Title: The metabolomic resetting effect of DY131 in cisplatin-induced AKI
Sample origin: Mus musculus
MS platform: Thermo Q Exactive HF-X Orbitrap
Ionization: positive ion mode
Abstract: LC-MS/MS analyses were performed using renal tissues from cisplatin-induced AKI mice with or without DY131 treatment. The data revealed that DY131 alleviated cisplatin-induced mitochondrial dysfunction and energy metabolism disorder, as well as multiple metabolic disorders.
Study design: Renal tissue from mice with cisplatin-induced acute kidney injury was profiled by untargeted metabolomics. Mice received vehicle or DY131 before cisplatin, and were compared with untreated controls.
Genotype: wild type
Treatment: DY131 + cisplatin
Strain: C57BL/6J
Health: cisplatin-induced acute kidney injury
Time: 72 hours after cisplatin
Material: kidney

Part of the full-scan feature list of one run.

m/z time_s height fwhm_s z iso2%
530.8 485 1.3e5 4 - -
220.0 485 9.7e4 8 - -
244.0 485 3.7e4 9 - -
565.1 485 2.9e4 4 - -
546.0 485 2.4e4 4 - -
470.2 486 1.1e5 7 1 -
561.2 486 4.2e4 5 - -
181.2 486 3.3e4 27 - -
82.1 486 1.8e4 14 - -
290.1 487 3.7e5 5 - -
334.1 487 2.1e5 4 - -
320.1 487 5.4e4 5 - -
108.0 487 5.0e4 5 - -
727.0 487 2.9e4 4 - -
536.2 487 2.2e4 21 - -
263.1 487 2.2e5 5 - -
288.3 487 1.7e5 22 - -
321.1 487 1.5e5 7 - -
236.1 487 4.0e4 18 - -
303.0 487 4.0e4 6 - -
74.1 487 3.7e4 44 - -
444.0 487 3.6e4 8 - -
361.1 487 3.3e4 8 - -
210.2 487 2.0e4 25 - -
119.1 487 1.7e4 9 - -
175.1 487 1.0e4 6 - -
856.1 488 3.8e4 4 - -
159.1 489 4.9e4 14 - -
244.2 489 1.4e4 8 - -
134.0 490 3.5e4 5 - -
200.1 491 3.9e4 5 - -
405.0 491 2.9e4 5 - -
405.2 492 1.0e5 5 - -
443.0 492 7.4e4 4 - -
209.2 492 4.6e4 14 - -
447.1 492 3.3e4 7 - -
246.1 492 2.0e4 8 - -
197.1 492 1.4e4 7 - -
272.1 493 8.1e4 4 - -
441.0 493 5.3e4 14 - -
140.1 493 5.1e4 71 - -
238.0 493 4.7e4 5 - -
117.1 493 1.9e4 10 - -
370.1 494 2.3e5 7 - -
425.0 494 1.5e5 8 1 -
276.2 494 8.3e4 5 - -
198.1 495 3.3e5 11 - -
399.1 495 1.4e5 10 - -
443.0 495 6.3e4 9 - -
605.3 496 1.2e5 6 - -
340.0 496 1.2e5 13 - -
605.8 496 7.7e4 5 - -
183.4 497 3.2e5 8 - -
184.8 497 3.1e5 9 - -
240.1 497 2.4e5 19 - -
325.1 497 7.1e4 7 - -
392.1 497 3.6e4 13 - -
140.0 498 1.4e5 13 - -
427.1 498 1.1e5 6 - -
389.1 498 1.0e5 7 - -
160.1 498 6.1e4 18 - -
366.1 498 6.1e4 9 - -
99.0 499 2.6e5 11 - -
381.0 499 2.4e5 4 - -
319.2 499 2.1e5 5 - -
166.0 499 2.0e5 8 - -
342.0 499 5.5e4 9 - -
405.0 500 3.7e5 3 - -
598.1 500 1.4e5 3 - -
238.1 502 9.3e4 4 - -
219.0 502 5.6e4 94 - -
378.0 502 3.0e5 5 - -
141.1 502 1.5e5 84 - -
264.0 502 1.4e5 12 - -
225.2 502 9.8e4 30 - -
157.1 502 7.4e4 56 - -
312.0 502 7.0e4 3 - -
318.2 503 1.3e5 4 - -
255.1 503 6.5e4 10 - -
565.0 503 4.9e4 4 - -
274.2 504 5.7e4 4 - -
236.1 504 5.5e4 30 - -
292.1 504 5.0e4 7 - -
209.2 504 4.9e4 10 - -
224.1 504 4.7e4 11 - -
395.1 504 4.5e4 5 - -
272.1 504 3.8e4 6 - -
365.0 504 3.2e4 4 - -
304.1 505 3.4e5 6 1 -
178.1 506 1.5e4 23 - -
550.0 507 1.3e5 5 - -
508.0 507 7.6e4 6 - -
182.0 508 4.4e4 106 - -
159.1 508 3.0e4 7 - -
324.2 508 2.1e4 7 - -
298.0 508 2.0e4 27 - -
107.1 508 1.8e4 9 - -
408.1 508 1.6e4 7 - -
256.1 509 1.6e5 11 - -
254.0 509 1.2e5 6 - -
237.2 509 8.6e4 38 - -
256.3 509 6.7e4 20 - -
350.1 509 5.8e4 5 - -
187.1 509 3.2e4 8 - -
173.0 509 2.5e4 31 - -
414.2 509 2.5e4 9 - -
425.0 510 6.7e4 8 1 -
332.1 510 5.9e4 6 - -
695.0 510 4.4e4 3 - -
195.1 510 2.8e4 16 - -
217.1 510 2.2e4 59 - -
460.0 510 1.8e4 7 - -
359.1 510 1.4e4 10 - -
345.1 511 2.9e5 8 1 7
276.2 511 1.2e5 6 - -
316.2 511 3.5e4 5 - -
325.2 511 2.2e4 9 - -
306.1 511 1.9e4 8 - -
379.0 512 2.1e5 4 - -
223.1 512 8.2e4 8 - -
150.1 512 2.3e4 22 - -
74.1 513 3.3e4 14 - -
464.1 514 8.6e4 6 - -
299.2 514 1.4e4 53 - -
139.1 515 1.3e5 8 - -
143.1 515 8.6e4 45 - -
391.1 515 5.0e4 5 - -
408.2 515 2.1e4 8 - -
278.1 515 1.5e4 16 - -
131.1 515 1.5e4 9 - -
681.8 515 1.1e4 8 - -
394.1 516 1.7e5 5 - -
566.0 516 1.3e5 4 - -
458.0 516 5.4e4 6 - -
412.1 516 3.6e4 6 - -
279.0 516 1.2e4 17 - -
221.1 516 1.2e4 4 - -
305.1 516 1.0e4 13 - -
955.5 517 7.9e4 3 - -
955.1 517 6.4e4 4 - -
155.1 517 3.8e4 99 - -
242.2 517 1.9e4 5 - -
336.1 517 1.7e4 22 - -
363.1 518 1.4e5 5 - -
302.2 518 1.3e4 14 - -
407.1 519 2.0e4 11 - -
361.1 519 1.4e4 9 - -
221.0 519 1.3e4 19 - -
153.1 519 9.0e4 126 - -
225.2 519 6.4e4 5 - -
236.1 519 4.4e4 6 - -
610.2 519 9.9e3 5 - -
82.1 520 1.3e4 15 - -
311.2 520 1.0e4 8 - -
375.2 521 1.2e5 5 - -
188.1 521 8.4e4 4 - -
1036.5 521 3.1e4 5 - -
195.1 521 2.3e4 5 - -
139.1 522 1.2e5 7 - -
205.1 522 1.0e5 19 - -
133.1 522 6.9e4 13 - -
285.1 522 5.9e4 11 - -
259.2 522 3.2e4 12 - -
325.2 522 2.0e4 16 - -
198.1 522 1.9e4 11 - -
210.2 522 1.7e4 12 - -
263.0 522 1.7e4 7 - -
346.1 522 1.5e4 7 - -
435.0 522 1.2e4 6 - -
948.5 523 1.6e5 4 1 -
948.2 523 1.5e5 4 1 -
948.7 523 1.3e5 4 - -
949.0 523 7.3e4 4 - -
948.0 523 7.2e4 4 1 -
209.2 523 4.7e4 16 - -
85.1 523 2.8e4 113 - -
373.9 523 1.4e4 24 - -
214.1 523 1.1e4 6 - -
317.2 523 7.7e3 5 - -
165.0 524 1.7e5 8 - -
139.1 525 1.2e5 5 - -
106.1 525 7.0e4 41 - -
201.0 525 2.3e4 31 - -
270.1 525 1.6e4 58 - -
432.2 525 1.2e4 15 - -
484.3 526 2.7e5 5 1 -
288.3 526 2.0e5 32 - -
284.2 526 2.6e4 28 - -
179.1 526 2.0e4 11 - -
303.0 526 1.2e4 14 - -
664.8 527 1.5e5 6 1 -
665.3 527 1.2e5 5 - -
673.3 527 2.8e4 4 - -
381.7 527 1.5e4 7 - -
294.2 527 1.4e4 16 - -
196.1 527 9.2e3 9 - -
225.2 529 9.0e4 15 - -
158.1 529 7.1e4 12 - -
292.2 529 1.6e4 57 - -
282.2 529 1.1e4 9 - -
426.0 529 9.1e3 4 - -
328.7 530 8.0e4 4 - -
197.1 530 3.9e4 7 - -
260.0 530 2.6e4 51 - -
103.1 530 1.8e4 9 - -
433.3 530 1.1e4 23 - -
195.1 531 2.5e4 10 - -
259.1 531 1.9e4 27 - -
165.0 532 1.9e5 8 - -
279.7 532 2.3e4 10 - -
145.1 532 1.8e4 55 - -
242.2 532 1.7e4 19 - -
210.2 532 1.5e4 12 - -
610.2 532 8.4e3 6 - -
191.1 533 6.8e4 10 - -
161.1 533 3.0e4 5 - -
254.1 533 1.7e4 28 - -
289.3 534 4.1e4 39 - -
301.2 535 7.5e4 4 - -
195.1 535 1.7e4 5 - -
152.1 536 9.2e4 190 - -
320.2 536 3.8e4 27 - -
281.2 536 1.4e4 22 - -
338.1 536 1.4e4 46 - -
110.1 537 2.2e5 84 - -
236.1 537 5.5e4 19 - -
91.1 537 2.7e4 70 - -
312.2 537 1.4e4 16 - -
426.0 537 1.3e4 11 - -
976.2 538 7.8e4 4 - -
976.3 538 4.7e4 4 - -
798.9 538 4.3e4 5 - -
878.9 538 3.0e4 5 - -
810.4 538 2.5e4 9 - -
975.9 538 2.2e4 5 - -
183.1 538 1.7e4 11 - -
84.1 539 3.0e5 11 - -
878.5 539 5.6e4 4 - -
886.3 539 2.5e4 9 - -
891.3 539 2.4e4 8 - -
251.1 539 1.1e4 10 - -
240.1 540 6.7e4 4 - -
891.6 540 3.5e4 4 - -
195.1 540 2.2e4 5 - -
478.8 540 1.8e4 4 - -
399.1 540 1.6e4 34 - -
441.7 540 1.6e4 4 - -
276.0 540 1.5e4 23 - -
218.1 541 6.5e4 4 - -
311.2 541 2.0e4 41 - -
173.1 541 1.8e4 81 - -
279.0 541 1.1e4 38 - -
302.2 541 8.8e3 18 - -
209.2 542 6.5e4 15 - -
289.2 542 3.8e4 4 - -
325.2 542 2.4e4 12 - -
269.1 542 1.8e4 103 - -
317.1 542 1.3e4 9 - -
253.1 542 1.1e4 15 - -
216.1 542 9.4e3 16 - -
165.0 542 2.0e5 10 - -
434.7 542 1.6e5 6 - -
435.2 542 6.4e4 4 - -
159.1 542 4.2e4 34 - -
187.1 542 4.0e4 79 - -
242.2 542 2.6e4 16 - -
275.1 542 1.9e4 57 - -
819.1 542 1.9e4 6 - -
346.1 542 1.8e4 16 - -
254.1 542 1.8e4 6 - -
105.1 542 1.7e4 63 - -
250.1 542 1.1e4 10 - -
225.2 543 1.0e5 9 - -
142.9 543 5.5e4 94 - -
210.2 543 1.9e4 10 - -
976.7 543 1.9e4 7 - -
300.9 543 1.6e4 77 - -
312.2 544 3.1e4 5 - -
280.2 544 2.2e4 25 - -
204.1 544 1.6e4 55 - -
307.2 544 8.6e3 8 - -
491.8 545 1.3e5 4 - -
144.1 545 1.0e5 5 - -
256.3 545 2.9e4 11 - -
428.2 545 2.1e4 7 - -
266.1 545 2.0e4 61 - -
297.2 545 8.2e3 7 - -
263.0 546 9.4e3 39 - -
225.2 547 1.0e5 4 - -
106.1 547 7.5e4 42 - -
427.7 547 6.7e4 5 - -
193.1 547 6.3e4 7 - -
385.7 547 5.7e4 5 - -
200.1 547 5.1e4 102 - -
419.3 547 3.4e4 84 - -
179.1 547 3.3e4 9 - -
325.2 547 3.2e4 6 - -
309.2 547 2.1e4 82 - -
178.1 547 1.6e4 16 - -
380.9 547 1.3e4 24 - -
237.2 548 8.0e4 28 - -
153.1 548 7.5e4 19 - -
212.2 548 5.9e4 68 - -
80.0 548 3.5e4 37 - -
308.2 548 2.9e4 50 - -
323.2 548 2.9e4 21 - -
177.1 548 2.5e4 11 - -
294.2 548 1.7e4 57 - -
82.1 548 1.2e4 14 - -
196.1 548 1.2e4 54 - -
81.1 548 1.0e4 13 - -
310.2 549 8.3e4 69 - -
223.0 549 3.5e4 64 - -
485.3 549 3.1e4 3 - -
253.2 549 1.1e4 19 - -
303.2 549 1.1e4 7 - -
241.2 549 9.0e3 10 - -
225.2 550 8.8e4 6 - -
214.6 550 4.5e4 5 - -
420.3 550 1.5e4 45 - -
302.8 550 1.3e4 4 - -
186.1 551 7.1e4 8 - -
186.6 551 1.5e4 7 - -
329.2 551 1.2e4 17 - -
357.2 552 4.0e5 7 1 -
179.1 552 1.2e5 6 - -
179.6 552 2.0e4 4 - -
199.6 553 3.2e4 6 - -
199.1 554 1.2e5 6 - -
281.1 554 1.2e4 27 - -
209.2 555 6.8e4 15 - -
243.2 555 5.1e4 5 - -
224.1 555 4.7e4 95 - -
74.1 556 3.8e4 41 - -
298.2 557 2.9e4 10 - -
267.1 557 7.7e3 6 - -
76.1 557 7.5e3 14 - -
369.2 558 3.9e5 6 1 -
337.1 558 6.0e4 83 - -
326.2 558 3.4e4 110 - -
325.2 558 2.3e4 5 - -
346.1 558 1.5e4 50 - -
349.1 558 1.2e4 40 - -
151.6 559 2.7e5 7 - -
251.2 559 1.4e4 20 - -
324.1 559 9.5e3 14 - -
193.1 560 1.6e4 7 - -
279.2 560 1.0e4 13 - -
201.1 560 1.0e4 11 - -
209.1 561 7.2e4 5 - -
236.1 561 6.9e4 68 - -
107.1 561 2.1e4 60 - -
267.1 561 1.1e4 44 - -
392.5 561 8.2e3 7 - -
240.1 561 8.2e3 10 - -
213.6 562 2.8e4 5 - -
177.1 562 2.6e4 14 - -
210.2 562 2.2e4 19 - -
229.1 562 1.1e4 43 - -
235.1 562 9.7e3 6 - -
75.1 562 6.4e3 16 - -
180.1 563 3.0e4 87 - -
239.1 564 6.0e4 94 - -
256.3 564 2.6e4 12 - -
279.7 564 1.3e4 5 - -
315.1 564 7.4e3 8 - -
151.1 565 2.6e4 58 - -
103.1 565 1.4e4 5 - -
279.0 565 1.2e4 30 - -
276.1 565 7.2e3 6 - -
209.1 566 6.8e4 5 - -
257.1 566 2.6e4 67 - -
284.2 567 2.1e4 10 - -
234.1 567 1.2e4 8 - -
220.1 567 7.5e3 11 - -
153.1 568 7.6e4 4 - -
179.1 568 1.7e4 13 - -
244.2 568 1.1e4 7 - -
82.1 568 6.8e3 6 - -
212.2 569 5.7e4 25 - -
163.1 569 2.7e4 92 - -
221.1 569 2.0e4 70 - -
282.2 569 1.1e4 34 - -
538.2 569 6.0e3 13 - -
159.1 570 4.4e4 57 - -
375.1 570 1.6e4 71 - -
160.1 570 1.2e4 35 - -
76.1 570 8.5e3 8 - -
501.2 570 7.7e3 11 - -
225.2 571 8.5e4 10 - -
476.3 571 1.5e4 10 - -
402.1 571 8.4e3 13 - -
408.2 572 2.6e4 64 - -
119.1 572 1.9e4 173 - -
210.2 572 1.8e4 5 - -
206.2 573 3.4e5 10 - -
206.7 573 8.1e4 12 - -
177.1 573 2.7e4 13 - -
284.2 573 1.7e4 8 - -
279.1 573 1.2e4 8 - -
